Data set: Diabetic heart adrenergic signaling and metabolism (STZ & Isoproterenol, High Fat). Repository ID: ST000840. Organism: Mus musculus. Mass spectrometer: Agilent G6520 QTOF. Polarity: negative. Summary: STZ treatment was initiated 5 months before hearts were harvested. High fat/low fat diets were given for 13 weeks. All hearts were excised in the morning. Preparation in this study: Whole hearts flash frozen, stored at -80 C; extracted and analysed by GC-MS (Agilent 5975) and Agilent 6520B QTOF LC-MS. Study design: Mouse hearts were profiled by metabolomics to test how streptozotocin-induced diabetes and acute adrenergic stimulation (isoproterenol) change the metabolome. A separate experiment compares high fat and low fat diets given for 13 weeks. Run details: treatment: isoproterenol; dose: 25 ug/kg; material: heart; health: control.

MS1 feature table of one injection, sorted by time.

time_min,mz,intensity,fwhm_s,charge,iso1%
29.99,120.029,8.7e2,14,-,-
30.01,256.221,1.1e3,83,-,-
30.01,592.540,8.7e2,33,-,-
30.03,248.959,1.5e3,76,-,-
30.03,247.029,9.4e2,18,-,-
30.06,797.517,9.9e2,46,-,-
30.11,284.250,1.1e3,27,-,-
30.11,336.880,9.0e2,60,-,-
30.13,847.540,1.4e3,60,-,-
30.16,892.453,1.3e3,23,-,-
30.16,860.510,8.3e2,20,-,-
30.21,808.541,9.5e2,32,-,-
30.21,858.488,8.5e2,44,-,-
30.29,872.530,1.2e3,13,-,-
30.32,732.505,1.2e3,38,-,-
30.34,177.031,8.0e2,30,-,-
30.36,828.958,1.1e3,24,-,-
30.36,805.447,9.0e2,24,-,-
30.37,732.499,1.3e3,13,-,-
30.37,289.045,9.7e2,28,-,-
30.39,739.479,3.2e3,97,-,-
30.41,600.209,1.2e3,39,-,-
30.41,723.477,9.7e2,74,-,-
30.42,275.093,8.6e2,45,-,-
30.44,674.457,1.2e3,131,-,-
30.46,280.222,9.8e2,60,-,-
30.46,289.043,9.8e2,43,-,-
30.46,138.932,9.1e2,22,-,-
30.47,959.938,1.3e3,230,-,-
30.47,889.531,9.5e2,26,-,-
30.47,285.080,8.9e2,6,-,-
30.49,465.110,1.1e3,9,-,-
30.51,832.523,8.2e2,28,-,-
30.52,673.453,2.6e3,160,-,-
30.56,309.206,1.6e3,100,-,-
30.56,908.509,8.4e2,29,-,-
30.57,331.250,1.8e3,74,-,-
30.57,797.510,9.9e2,13,-,-
30.62,769.498,1.3e3,143,-,-
30.66,465.103,1.1e3,11,-,-
